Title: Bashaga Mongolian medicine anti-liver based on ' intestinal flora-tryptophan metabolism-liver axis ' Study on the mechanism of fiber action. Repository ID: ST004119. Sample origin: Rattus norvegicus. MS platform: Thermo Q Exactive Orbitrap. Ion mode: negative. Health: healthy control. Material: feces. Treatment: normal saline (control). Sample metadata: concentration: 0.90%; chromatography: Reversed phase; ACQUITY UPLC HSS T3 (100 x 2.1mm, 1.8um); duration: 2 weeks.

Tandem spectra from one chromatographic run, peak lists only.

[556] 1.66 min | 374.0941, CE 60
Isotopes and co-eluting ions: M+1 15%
50.079: 16.2
53.713: 12.6
54.394: 12.5
60.773: 13.5
61.987: 100.0
72.326: 14.5
85.436: 17.9
92.343: 24.4
94.432: 15.0
212.215: 15.3

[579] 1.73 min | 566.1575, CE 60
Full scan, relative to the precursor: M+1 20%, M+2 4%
52.998: 4.6
61.987: 100.0
92.054: 6.4
126.056: 6.6
178.781: 6.0
302.246: 6.7
347.158: 5.6

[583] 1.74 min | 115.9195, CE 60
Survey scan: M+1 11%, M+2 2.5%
97.930: 1.7
99.924: 100.0

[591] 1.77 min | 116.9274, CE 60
99.924: 100.0
100.925: 7.6
116.927: 14.7

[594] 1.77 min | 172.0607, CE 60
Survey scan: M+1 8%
53.457: 14.3
58.432: 15.6
63.572: 16.6
71.431: 16.4
80.309: 17.4
85.435: 16.0
92.343: 19.8
99.924: 100.0
149.306: 17.5

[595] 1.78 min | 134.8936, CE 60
51.223: 87.2
52.699: 100.0
57.131: 93.4

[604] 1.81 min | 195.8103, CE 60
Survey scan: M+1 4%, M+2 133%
61.987: 19.8
87.924: 1.1
96.959: 1.1
103.919: 100.0
104.919: 1.5
152.894: 1.3

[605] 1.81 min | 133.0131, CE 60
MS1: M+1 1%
55.082: 11.7
71.012: 100.0
72.992: 25.2
75.962: 13.1

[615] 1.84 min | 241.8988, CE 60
61.987: 20.1
103.919: 100.0
104.919: 1.8

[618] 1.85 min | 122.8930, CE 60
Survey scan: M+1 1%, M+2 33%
50.574: 21.4
53.675: 18.5
56.913: 18.4
87.924: 100.0
115.813: 20.7

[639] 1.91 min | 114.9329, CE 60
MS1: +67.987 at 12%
66.632: 10.0
72.647: 11.6
91.949: 11.2
97.930: 69.9
99.417: 11.5
99.925: 100.0

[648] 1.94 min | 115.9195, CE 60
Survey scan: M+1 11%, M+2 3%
92.345: 1.4
97.930: 1.8
99.924: 100.0

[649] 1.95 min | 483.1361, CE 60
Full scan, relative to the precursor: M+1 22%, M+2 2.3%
59.525: 56.2
65.735: 60.5
76.184: 45.5
77.413: 53.6
78.280: 45.7
92.344: 100.0
135.372: 54.8
162.498: 55.9
174.781: 56.3
301.856: 60.9

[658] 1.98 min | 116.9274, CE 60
99.924: 100.0
100.924: 8.9
116.927: 15.8

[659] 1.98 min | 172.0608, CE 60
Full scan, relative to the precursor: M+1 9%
52.248: 10.5
61.987: 14.6
62.867: 9.5
67.625: 9.9
75.756: 11.0
92.343: 17.2
99.924: 100.0
138.033: 13.0
157.279: 13.5

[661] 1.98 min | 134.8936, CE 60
53.670: 68.6
65.595: 74.7
75.320: 74.3
84.083: 72.1
86.237: 88.2
92.341: 100.0
109.267: 72.9
120.043: 80.0
122.716: 86.0

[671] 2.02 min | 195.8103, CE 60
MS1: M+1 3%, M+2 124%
61.987: 19.0
103.919: 100.0
104.919: 1.4

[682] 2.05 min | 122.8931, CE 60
52.490: 20.8
62.408: 22.6
74.201: 24.2
87.924: 100.0
92.341: 30.4

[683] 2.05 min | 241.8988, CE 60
61.987: 20.3
103.919: 100.0
104.919: 1.4

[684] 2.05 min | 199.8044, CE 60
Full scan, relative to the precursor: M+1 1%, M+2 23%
54.291: 12.4
61.542: 12.6
61.987: 100.0
62.314: 9.9
67.320: 13.9
73.115: 11.5
83.129: 11.7
114.950: 25.5
132.405: 14.7
140.836: 12.9
146.240: 13.9
189.273: 18.3

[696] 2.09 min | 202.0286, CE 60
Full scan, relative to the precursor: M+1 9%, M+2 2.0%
51.353: 2.3
54.692: 2.6
55.571: 2.9
55.874: 2.8
57.308: 2.6
79.607: 3.5
79.956: 100.0
80.964: 21.0
102.257: 3.5
113.895: 3.5
130.188: 3.1

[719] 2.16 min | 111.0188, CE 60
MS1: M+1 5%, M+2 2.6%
57.260: 15.0
68.013: 14.2
89.814: 13.6
111.019: 100.0

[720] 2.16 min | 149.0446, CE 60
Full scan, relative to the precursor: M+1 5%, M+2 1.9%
59.012: 23.5
61.987: 15.3
66.008: 51.4
75.007: 100.0
92.862: 12.5
103.919: 73.0

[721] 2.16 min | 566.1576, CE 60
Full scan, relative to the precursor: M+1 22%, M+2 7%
61.987: 100.0
124.087: 6.7
130.994: 7.7
173.030: 7.6
185.104: 7.0

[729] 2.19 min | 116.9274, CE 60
99.924: 100.0
100.924: 8.5
116.927: 15.3

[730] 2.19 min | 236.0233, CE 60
65.996: 16.9
71.012: 15.4
79.956: 74.1
80.964: 100.0
81.963: 21.1
87.924: 23.8

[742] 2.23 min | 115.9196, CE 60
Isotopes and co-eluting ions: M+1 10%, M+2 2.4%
97.930: 1.9
99.924: 100.0
115.920: 1.2

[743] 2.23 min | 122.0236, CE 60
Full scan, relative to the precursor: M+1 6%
62.070: 76.2
63.901: 100.0
63.905: 91.6
91.989: 90.1

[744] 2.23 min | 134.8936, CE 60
92.024: 16.5
107.035: 100.0

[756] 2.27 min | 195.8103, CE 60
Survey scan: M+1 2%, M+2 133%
61.987: 19.6
103.919: 100.0
104.919: 1.3

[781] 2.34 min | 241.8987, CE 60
61.987: 18.2
103.919: 100.0
104.919: 1.6

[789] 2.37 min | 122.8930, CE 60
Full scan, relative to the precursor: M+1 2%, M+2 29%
59.627: 22.2
60.508: 23.1
67.773: 21.4
87.924: 100.0
120.513: 25.6

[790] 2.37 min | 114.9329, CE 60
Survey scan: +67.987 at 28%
93.942: 5.4
97.930: 100.0
99.924: 92.7
114.933: 32.2

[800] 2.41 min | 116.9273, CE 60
99.924: 100.0
100.924: 9.2
116.927: 14.8

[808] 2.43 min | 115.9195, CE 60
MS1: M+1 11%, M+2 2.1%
97.930: 2.2
99.924: 100.0
115.919: 3.0

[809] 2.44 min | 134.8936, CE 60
65.013: 50.5
66.008: 18.7
92.024: 100.0
93.027: 2.7
106.027: 3.3
107.035: 1.1
133.015: 4.2

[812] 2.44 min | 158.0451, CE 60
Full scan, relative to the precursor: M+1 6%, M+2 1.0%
81.021: 4.6
82.028: 69.6
96.044: 100.0
102.987: 4.1
103.052: 3.9
128.034: 18.5

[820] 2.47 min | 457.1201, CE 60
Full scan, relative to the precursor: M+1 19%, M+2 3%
55.017: 3.9
59.012: 22.4
61.987: 7.8
69.033: 4.5
71.012: 5.6
75.007: 100.0
85.028: 5.9
133.015: 3.1
295.063: 3.3
396.900: 3.5
418.760: 4.1

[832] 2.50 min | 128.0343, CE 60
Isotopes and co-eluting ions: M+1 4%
64.490: 64.3
92.342: 100.0
103.620: 58.7

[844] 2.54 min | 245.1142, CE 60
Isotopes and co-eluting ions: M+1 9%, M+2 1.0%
57.927: 20.5
79.956: 99.1
80.964: 100.0
204.806: 22.6
217.175: 25.2

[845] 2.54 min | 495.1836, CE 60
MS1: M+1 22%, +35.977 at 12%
59.012: 28.4
61.987: 100.0
67.064: 2.5
71.012: 2.6
89.023: 14.1
100.039: 4.3
186.943: 2.9

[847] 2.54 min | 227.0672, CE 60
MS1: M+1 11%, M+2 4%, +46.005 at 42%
63.007: 18.3
66.033: 100.0
67.017: 21.6
76.938: 20.5
79.956: 31.7
96.958: 29.8
137.007: 20.8
212.105: 25.3

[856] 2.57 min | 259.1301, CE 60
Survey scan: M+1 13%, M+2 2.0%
69.033: 24.9
79.115: 25.1
79.956: 46.8
80.964: 100.0
93.116: 22.5
108.044: 37.9

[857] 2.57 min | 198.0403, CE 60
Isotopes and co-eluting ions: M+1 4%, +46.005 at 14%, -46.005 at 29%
59.977: 23.7
65.002: 100.0
66.942: 22.7
79.956: 21.3
94.028: 37.6

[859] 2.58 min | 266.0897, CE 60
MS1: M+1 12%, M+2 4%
66.008: 52.3
79.956: 23.8
80.964: 52.7
82.959: 8.9
92.024: 11.3
106.027: 10.1
108.019: 68.0
126.030: 54.9
133.015: 100.0
150.042: 10.1
227.076: 10.6

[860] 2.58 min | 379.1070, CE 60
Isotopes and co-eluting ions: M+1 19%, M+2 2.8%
61.987: 6.3
71.012: 3.6
76.969: 6.8
79.956: 100.0
80.964: 8.2
94.979: 5.0

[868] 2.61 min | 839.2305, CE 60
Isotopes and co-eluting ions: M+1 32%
61.892: 75.2
118.005: 82.3
125.055: 80.6
156.073: 95.4
242.270: 100.0

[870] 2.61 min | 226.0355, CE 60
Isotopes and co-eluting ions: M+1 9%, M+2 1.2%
64.079: 8.3
79.956: 9.2
96.959: 14.2
107.036: 19.1
107.847: 12.1
108.044: 100.0
115.146: 9.8
120.044: 17.8
156.018: 12.7
161.201: 10.3

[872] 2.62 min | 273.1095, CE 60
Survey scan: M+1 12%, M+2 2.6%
58.028: 9.8
79.956: 9.7
80.964: 10.7
88.966: 8.9
98.023: 100.0
131.081: 11.3

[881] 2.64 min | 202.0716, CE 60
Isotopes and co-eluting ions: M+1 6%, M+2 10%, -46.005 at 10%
52.962: 36.9
58.028: 88.3
59.012: 58.8
79.956: 100.0
98.023: 82.6
102.054: 46.4
123.081: 53.7
182.948: 42.8
193.102: 46.5

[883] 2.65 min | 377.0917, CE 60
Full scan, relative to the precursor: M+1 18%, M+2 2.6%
61.987: 4.1
71.085: 2.1
79.956: 20.8
80.964: 100.0
94.949: 2.0
161.083: 2.7
176.936: 2.4
201.861: 2.2
252.987: 2.4
348.338: 2.5
377.096: 2.5

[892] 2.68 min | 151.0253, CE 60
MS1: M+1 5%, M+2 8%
65.997: 14.8
82.094: 8.0
108.019: 100.0
151.025: 10.0

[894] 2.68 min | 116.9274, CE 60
73.028: 4.6
99.924: 100.0
100.925: 11.2
116.927: 16.5

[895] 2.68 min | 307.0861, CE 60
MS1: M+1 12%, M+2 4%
57.033: 5.4
57.992: 3.1
61.987: 7.0
79.956: 52.6
80.964: 100.0
87.924: 4.7
117.982: 4.4
182.146: 4.2

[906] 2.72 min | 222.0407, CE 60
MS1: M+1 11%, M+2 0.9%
65.002: 8.6
65.997: 1.8
79.956: 9.6
80.964: 3.2
90.034: 2.8
91.018: 100.0
92.021: 2.4
94.884: 1.5
104.049: 15.3
107.036: 16.3
108.044: 28.4
117.033: 8.1
118.029: 2.2
131.037: 26.4
132.044: 43.7
134.024: 6.2
134.060: 1.4
150.055: 8.0
159.031: 7.9
160.040: 51.5
161.043: 3.1
162.019: 2.6

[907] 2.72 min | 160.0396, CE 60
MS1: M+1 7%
61.987: 100.0
93.033: 7.8
99.912: 9.0
137.931: 8.7
142.890: 10.6

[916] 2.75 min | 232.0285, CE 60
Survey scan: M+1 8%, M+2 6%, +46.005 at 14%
59.012: 6.2
61.987: 5.6
63.079: 6.2
66.033: 34.5
66.969: 5.6
68.974: 6.7
79.956: 100.0
80.964: 58.5
82.029: 53.1
85.028: 10.9
94.028: 64.5
99.925: 10.4
106.979: 7.8
124.039: 14.3
149.972: 6.5

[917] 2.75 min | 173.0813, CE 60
57.033: 54.3
66.979: 40.2
78.050: 45.1
84.021: 43.3
97.865: 50.1
99.924: 100.0

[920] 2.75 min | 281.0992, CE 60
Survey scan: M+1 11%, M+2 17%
61.987: 100.0
79.956: 13.7
80.964: 19.7
81.044: 18.2
108.044: 10.2
179.183: 9.9
192.013: 9.3
200.060: 9.9
237.183: 9.6
241.146: 10.2
264.855: 10.3

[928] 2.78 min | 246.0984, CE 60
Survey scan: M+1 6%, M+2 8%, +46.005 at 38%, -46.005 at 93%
61.987: 24.5
64.994: 13.3
79.956: 100.0
80.964: 71.0
